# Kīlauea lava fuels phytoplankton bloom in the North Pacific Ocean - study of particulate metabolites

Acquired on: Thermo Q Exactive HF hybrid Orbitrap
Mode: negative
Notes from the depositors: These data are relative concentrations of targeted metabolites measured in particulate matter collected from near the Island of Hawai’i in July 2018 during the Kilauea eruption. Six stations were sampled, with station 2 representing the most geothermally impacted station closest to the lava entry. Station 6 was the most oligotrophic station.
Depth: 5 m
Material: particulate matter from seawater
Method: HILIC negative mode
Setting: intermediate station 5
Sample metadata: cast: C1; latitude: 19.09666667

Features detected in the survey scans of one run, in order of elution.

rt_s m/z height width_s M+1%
453 239.1130 5.9e4 18 -
454 125.8990 1.8e5 30 -
454 86.0236 9.0e4 13 -
454 137.0264 7.9e4 7 -
455 61.0270 2.5e5 16 -
455 126.9041 5.9e4 9 -
456 61.0037 1.3e5 4 -
456 266.0899 1.2e5 14 -
458 117.0911 7.1e4 6 -
459 426.8389 9.1e4 8 -
460 60.9566 2.6e5 29 -
460 117.9276 2.0e5 36 -
460 292.8919 1.7e5 38 -
460 60.9761 1.1e5 28 -
461 252.8843 6.9e4 4 -
461 268.0714 1.9e5 47 -
461 265.1484 1.2e5 17 -
461 227.2013 1.2e5 23 -
461 84.0079 1.2e5 39 -
461 311.1692 7.4e4 5 -
462 60.8694 3.4e5 5 -
462 109.0049 2.2e5 7 -
463 272.8836 2.1e5 31 -
463 210.9314 1.7e5 36 -
463 212.9374 1.2e5 32 -
463 286.9125 1.1e5 35 -
465 346.8722 2.5e5 43 -
465 155.0011 1.1e5 19 -
465 140.9646 8.1e4 6 -
466 60.9734 1.5e5 57 -
467 61.0061 1.2e5 34 -
468 61.0268 2.0e5 25 -
468 63.9995 1.0e5 7 -
468 98.0236 8.1e4 15 -
468 254.8823 7.0e4 11 -
469 60.9474 2.3e5 14 -
469 148.1123 1.1e5 31 -
469 171.0662 9.5e4 6 -
469 211.2816 8.2e4 7 -
469 212.8726 6.9e4 23 -
